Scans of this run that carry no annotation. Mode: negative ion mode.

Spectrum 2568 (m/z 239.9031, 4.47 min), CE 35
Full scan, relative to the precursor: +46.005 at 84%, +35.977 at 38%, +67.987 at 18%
(132.163,71)
(149.978,84)
(149.999,93)
(150.006,93)
(150.013,100)

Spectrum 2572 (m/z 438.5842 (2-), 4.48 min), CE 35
(74.957,4)
(78.959,100)
(88.040,4)
(89.024,8)
(91.408,4)
(96.969,16)
(102.056,5)
(111.020,17)
(124.040,4)
(128.035,49)
(142.050,6)
(146.045,5)
(150.244,4)
(158.925,44)
(160.061,14)
(177.142,4)
(199.073,4)
(272.957,16)
(289.104,14)
(305.018,9)
(323.029,26)
(345.130,10)
(374.062,5)
(384.984,19)
(402.994,49)
(438.584,41)
(474.174,11)
(493.050,4)

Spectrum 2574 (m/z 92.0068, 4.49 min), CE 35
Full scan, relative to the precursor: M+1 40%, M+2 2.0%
(53.649,100)
(80.820,89)

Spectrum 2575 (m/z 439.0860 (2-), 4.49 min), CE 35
(66.241,5)
(78.959,100)
(89.024,5)
(96.969,25)
(100.592,6)
(102.055,6)
(111.020,24)
(128.035,60)
(129.103,6)
(142.050,9)
(146.046,12)
(158.925,55)
(160.061,15)
(173.539,6)
(176.935,7)
(235.925,8)
(272.957,17)
(289.104,15)
(305.018,9)
(323.029,23)
(345.131,12)
(384.985,12)
(402.995,58)
(403.997,12)
(439.086,17)
(474.173,10)
(824.862,6)
(849.099,6)

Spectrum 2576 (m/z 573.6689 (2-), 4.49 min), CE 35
(50.867,10)
(54.790,9)
(59.732,9)
(62.393,8)
(62.497,9)
(78.959,25)
(82.663,10)
(83.018,8)
(91.245,8)
(102.488,8)
(130.217,9)
(150.350,9)
(158.925,16)
(172.850,9)
(173.544,29)
(301.093,10)
(398.204,11)
(402.995,27)
(417.704,11)
(523.333,9)
(559.277,14)
(573.669,100)
(611.628,10)

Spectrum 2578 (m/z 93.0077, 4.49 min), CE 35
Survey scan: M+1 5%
(50.814,81)
(54.904,86)
(56.727,84)
(59.269,79)
(59.736,100)
(63.423,77)
(68.431,79)
(68.496,91)
(76.314,83)
(76.680,83)
(79.680,81)
(90.045,85)
(90.258,72)

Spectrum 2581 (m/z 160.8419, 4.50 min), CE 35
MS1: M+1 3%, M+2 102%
(50.476,29)
(55.732,25)
(56.663,29)
(59.139,24)
(62.600,24)
(99.008,31)
(148.710,24)
(158.647,24)
(160.841,100)

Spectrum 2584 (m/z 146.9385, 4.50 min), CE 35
(61.988,100)

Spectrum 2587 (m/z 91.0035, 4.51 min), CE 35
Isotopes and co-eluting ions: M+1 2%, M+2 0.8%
(63.066,93)
(88.303,100)

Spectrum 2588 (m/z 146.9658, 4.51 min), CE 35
(61.988,100)

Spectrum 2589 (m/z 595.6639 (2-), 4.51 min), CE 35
(78.959,36)
(88.040,3)
(96.969,8)
(111.020,8)
(127.051,2)
(128.035,2)
(145.061,2)
(158.925,23)
(176.936,4)
(181.098,2)
(207.078,3)
(272.957,13)
(288.119,2)
(305.017,6)
(323.028,7)
(343.995,2)
(384.984,14)
(402.995,27)
(403.998,2)
(442.194,11)
(460.204,2)
(586.657,5)
(587.159,3)
(595.663,100)
(603.264,9)
(604.265,3)
(788.332,8)
(789.335,3)

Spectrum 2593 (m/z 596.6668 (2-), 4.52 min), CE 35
(78.959,94)
(88.040,6)
(96.969,23)
(111.020,20)
(158.925,57)
(173.555,5)
(176.935,10)
(207.077,5)
(252.799,4)
(272.957,30)
(305.018,12)
(323.028,10)
(331.162,4)
(384.985,24)
(385.988,6)
(402.995,52)
(403.998,13)
(442.193,15)
(443.198,11)
(460.206,4)
(587.160,16)
(587.662,4)
(596.666,100)
(603.262,10)
(604.266,15)
(788.336,8)
(789.334,15)
(790.333,5)

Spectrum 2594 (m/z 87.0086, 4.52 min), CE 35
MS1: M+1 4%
(50.520,95)
(52.655,99)
(53.503,81)
(75.200,100)
(79.399,87)

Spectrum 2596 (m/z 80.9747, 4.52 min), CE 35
(50.610,99)
(50.945,94)
(52.696,95)
(54.502,96)
(55.065,93)
(57.369,92)
(75.775,100)

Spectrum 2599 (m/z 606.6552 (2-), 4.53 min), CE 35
(52.154,9)
(55.646,9)
(59.806,9)
(71.013,8)
(78.959,48)
(95.560,9)
(96.073,12)
(96.969,9)
(104.781,9)
(107.426,9)
(138.133,9)
(158.925,20)
(166.509,9)
(171.584,8)
(214.530,8)
(260.535,9)
(272.957,13)
(323.027,13)
(384.983,15)
(402.995,29)
(424.975,13)
(455.183,10)
(573.117,9)
(606.654,100)
(625.242,13)
(811.324,10)

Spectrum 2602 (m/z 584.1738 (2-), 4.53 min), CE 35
(62.410,12)
(75.411,12)
(75.815,13)
(78.959,100)
(96.969,15)
(141.441,12)
(148.695,14)
(149.981,14)
(149.988,16)
(150.009,15)
(150.016,15)
(151.419,13)
(173.543,22)
(196.552,14)
(247.749,16)
(584.175,39)

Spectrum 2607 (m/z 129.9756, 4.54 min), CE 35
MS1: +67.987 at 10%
(61.988,100)
(91.888,1)
(104.136,1)
(108.065,1)
(125.080,1)

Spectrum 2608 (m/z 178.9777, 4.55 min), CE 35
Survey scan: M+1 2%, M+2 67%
(50.825,14)
(51.684,14)
(61.950,14)
(90.361,14)
(90.998,100)
(110.838,14)
(127.708,16)
(131.470,15)
(134.988,78)
(141.806,13)
(173.543,26)

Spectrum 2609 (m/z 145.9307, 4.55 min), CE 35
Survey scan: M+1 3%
(61.988,100)
(69.626,23)
(70.363,23)
(86.579,24)
(97.505,24)
(98.390,25)
(113.814,24)
(132.986,26)

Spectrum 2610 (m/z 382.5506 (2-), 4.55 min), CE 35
(51.117,4)
(53.082,4)
(68.292,4)
(76.805,4)
(78.959,100)
(96.594,4)
(96.969,10)
(131.929,4)
(134.047,42)
(158.925,11)
(174.979,6)
(204.888,4)
(261.768,5)
(272.957,5)
(315.023,9)
(339.078,14)
(357.089,11)
(404.722,5)
(419.047,6)
(599.976,4)
(618.382,4)
(686.140,9)
(711.383,4)
(762.995,5)

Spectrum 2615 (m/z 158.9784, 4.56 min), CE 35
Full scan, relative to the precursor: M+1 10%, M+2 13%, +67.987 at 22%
(62.047,14)
(68.995,24)
(102.988,100)
(130.983,88)

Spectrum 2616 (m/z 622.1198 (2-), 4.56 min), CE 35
(56.286,36)
(59.799,33)
(61.938,36)
(75.604,33)
(85.752,31)
(87.658,33)
(88.965,31)
(95.530,32)
(111.020,54)
(111.887,36)
(116.205,35)
(150.947,33)
(162.451,33)
(192.977,31)
(243.851,41)
(308.313,32)
(366.047,35)
(384.268,34)
(389.056,35)
(400.058,31)
(402.995,100)
(456.913,54)
(600.125,71)
(600.626,70)
(609.007,36)
(622.120,43)
(661.571,39)

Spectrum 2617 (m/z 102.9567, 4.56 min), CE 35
(52.166,86)
(57.037,88)
(59.348,94)
(63.964,85)
(64.783,92)
(79.777,87)
(81.538,100)

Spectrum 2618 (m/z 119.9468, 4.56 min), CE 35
(50.756,7)
(53.347,8)
(61.988,100)
(62.515,8)
(68.247,7)
(69.648,11)
(75.724,9)
(76.140,9)
(78.740,9)
(93.547,9)

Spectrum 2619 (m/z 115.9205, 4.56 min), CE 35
(61.830,46)
(66.472,47)
(67.621,38)
(73.427,45)
(75.376,38)
(80.301,41)
(87.600,40)
(87.954,40)
(89.747,36)
(99.925,100)
(105.597,45)
(115.921,53)

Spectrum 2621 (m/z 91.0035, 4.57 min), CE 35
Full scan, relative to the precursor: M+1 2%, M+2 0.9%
(67.209,100)
(74.345,93)

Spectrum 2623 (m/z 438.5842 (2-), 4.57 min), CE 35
(52.476,5)
(64.563,5)
(78.959,100)
(96.969,18)
(102.056,8)
(105.492,5)
(111.020,23)
(128.035,50)
(128.220,5)
(141.912,5)
(142.051,6)
(146.045,10)
(158.925,43)
(160.061,15)
(173.544,9)
(176.936,7)
(196.331,5)
(245.114,6)
(272.957,17)
(289.105,15)
(305.018,13)
(323.028,30)
(345.130,16)
(384.984,17)
(402.995,59)
(438.583,39)
(474.174,14)
(741.840,5)

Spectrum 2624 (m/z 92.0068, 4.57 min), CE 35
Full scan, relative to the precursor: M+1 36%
(59.485,88)
(76.473,90)
(79.196,81)
(84.038,82)
(84.751,95)
(84.754,88)
(87.479,100)
(88.849,79)
(90.455,82)

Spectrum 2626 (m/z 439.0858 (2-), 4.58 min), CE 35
(78.959,100)
(88.040,6)
(96.969,27)
(100.650,8)
(111.020,19)
(128.035,50)
(129.038,7)
(145.930,7)
(152.463,6)
(158.925,46)
(160.061,20)
(173.568,8)
(175.204,6)
(235.925,8)
(238.160,6)
(240.727,6)
(256.893,8)
(272.957,18)
(289.104,11)
(305.018,10)
(323.029,25)
(345.130,12)
(384.984,13)
(402.995,50)
(403.999,6)
(431.998,6)
(439.082,13)
(474.173,17)

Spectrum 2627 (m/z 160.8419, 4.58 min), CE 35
(66.955,38)
(71.998,44)
(104.986,73)
(110.911,48)
(131.983,52)
(160.842,100)

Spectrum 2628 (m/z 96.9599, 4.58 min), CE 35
(65.025,6)
(78.959,75)
(79.957,58)
(96.960,100)

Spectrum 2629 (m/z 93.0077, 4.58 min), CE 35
(59.732,70)
(61.558,80)
(63.575,67)
(72.972,77)
(75.507,100)
(78.606,79)
(83.248,69)
(86.685,70)

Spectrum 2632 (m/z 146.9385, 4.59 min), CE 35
(61.988,100)

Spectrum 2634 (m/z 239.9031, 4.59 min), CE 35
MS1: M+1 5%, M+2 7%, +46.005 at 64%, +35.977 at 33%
(53.892,77)
(54.922,81)
(74.905,97)
(205.014,100)
(221.244,87)

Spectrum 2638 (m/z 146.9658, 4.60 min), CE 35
(61.988,100)

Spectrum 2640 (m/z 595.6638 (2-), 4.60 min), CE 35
(78.959,41)
(88.040,3)
(96.969,7)
(111.020,12)
(128.035,3)
(145.061,2)
(158.925,22)
(176.936,4)
(192.991,2)
(207.077,3)
(225.088,2)
(272.957,11)
(305.018,7)
(323.028,7)
(331.162,2)
(343.994,3)
(384.984,13)
(402.995,25)
(403.997,2)
(442.194,9)
(460.205,2)
(586.658,5)
(587.159,4)
(595.663,100)
(603.262,11)
(604.265,2)
(788.332,8)
(789.335,3)

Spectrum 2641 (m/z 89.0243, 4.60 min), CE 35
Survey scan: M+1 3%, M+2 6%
(81.549,17)
(82.818,16)
(87.316,17)
(89.024,100)

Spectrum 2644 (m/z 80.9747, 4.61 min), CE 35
(54.844,99)
(54.867,100)
(54.879,97)
(65.596,98)

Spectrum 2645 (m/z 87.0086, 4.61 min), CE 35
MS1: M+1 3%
(61.644,84)
(77.334,87)
(80.480,99)
(87.008,100)

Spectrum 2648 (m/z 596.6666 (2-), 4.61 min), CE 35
(61.988,6)
(68.825,5)
(72.285,5)
(78.959,99)
(80.551,5)
(96.969,16)
(111.019,21)
(158.925,47)
(176.936,13)
(180.690,5)
(250.194,7)
(272.957,27)
(305.018,14)
(323.029,17)
(375.793,5)
(384.984,30)
(385.986,10)
(402.994,42)
(403.996,17)
(442.193,14)
(587.157,15)
(596.665,100)
(603.264,16)
(604.265,16)
(788.330,9)
(789.332,14)
(869.304,6)
(984.325,6)

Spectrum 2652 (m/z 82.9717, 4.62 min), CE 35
(60.728,100)
(65.497,95)
(73.417,92)

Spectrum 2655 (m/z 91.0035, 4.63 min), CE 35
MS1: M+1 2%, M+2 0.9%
(59.257,93)
(59.708,86)
(64.960,84)
(78.603,100)
(88.853,90)

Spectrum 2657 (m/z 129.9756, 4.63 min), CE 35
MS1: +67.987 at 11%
(54.518,1)
(56.848,2)
(58.300,1)
(61.988,100)
(64.667,1)
(65.840,1)
(90.152,1)
(91.809,1)

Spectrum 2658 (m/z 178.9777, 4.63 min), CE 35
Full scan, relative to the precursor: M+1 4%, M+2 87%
(58.509,15)
(62.248,15)
(63.847,15)
(70.839,17)
(72.170,18)
(76.241,15)
(81.598,15)
(90.998,75)
(95.586,14)
(100.852,15)
(134.511,14)
(134.988,100)
(173.555,35)

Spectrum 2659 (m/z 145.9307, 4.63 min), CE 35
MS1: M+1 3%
(57.067,23)
(61.988,100)
(79.092,23)
(126.993,24)

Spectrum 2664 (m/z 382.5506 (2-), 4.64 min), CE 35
(50.374,7)
(68.865,8)
(78.959,100)
(82.809,6)
(85.832,7)
(87.015,6)
(91.523,7)
(96.969,7)
(98.060,8)
(134.047,41)
(157.798,9)
(158.925,12)
(176.656,7)
(211.001,15)
(263.047,7)
(315.025,10)
(339.078,16)
(350.948,7)
(357.089,7)
(402.408,7)
(455.076,8)
(555.550,8)
(582.480,8)
(686.142,11)

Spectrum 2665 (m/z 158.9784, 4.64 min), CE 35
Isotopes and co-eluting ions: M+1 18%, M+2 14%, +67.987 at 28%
(50.614,11)
(53.123,10)
(57.282,11)
(68.995,23)
(91.784,11)
(100.659,12)
(102.988,100)
(130.983,53)
(138.719,11)

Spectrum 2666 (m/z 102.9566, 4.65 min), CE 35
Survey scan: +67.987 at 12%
(52.754,100)
(52.800,79)
(54.099,87)
(60.989,75)
(66.982,78)
(90.583,79)
(93.929,83)

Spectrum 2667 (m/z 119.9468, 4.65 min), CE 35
(52.788,9)
(53.298,7)
(54.910,8)
(61.988,100)
(68.071,8)
(68.214,10)
(68.836,8)
(69.587,7)
(98.630,7)
(99.362,8)
(99.610,7)

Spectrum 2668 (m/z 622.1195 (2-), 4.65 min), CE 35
(60.154,49)
(60.271,52)
(62.854,47)
(101.980,47)
(103.257,48)
(112.360,47)
(112.589,52)
(118.432,48)
(146.294,50)
(174.141,47)
(187.057,49)
(196.982,50)
(253.018,63)
(279.727,49)
(314.695,50)
(369.915,61)
(396.975,47)
(429.414,49)
(456.914,48)
(497.944,47)
(600.126,100)
(600.623,69)
(622.124,64)
(650.464,63)
(722.826,49)
(836.543,53)
(995.236,57)
(1138.758,63)

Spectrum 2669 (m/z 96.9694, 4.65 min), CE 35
(75.874,8)
(78.959,100)
(79.957,61)

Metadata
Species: Vibrio cholerae
Instrument: Thermo Fusion Orbitrap
Sample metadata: strain: N16961 background; material: bacterial cells; method: rp neg; sample source: Bacterial origin; factor: mutanat
Data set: (p)ppGpp and DksA play crucial role in reducing the efficacy of -lactam antibiotics by modulating bacterial membrane permeability
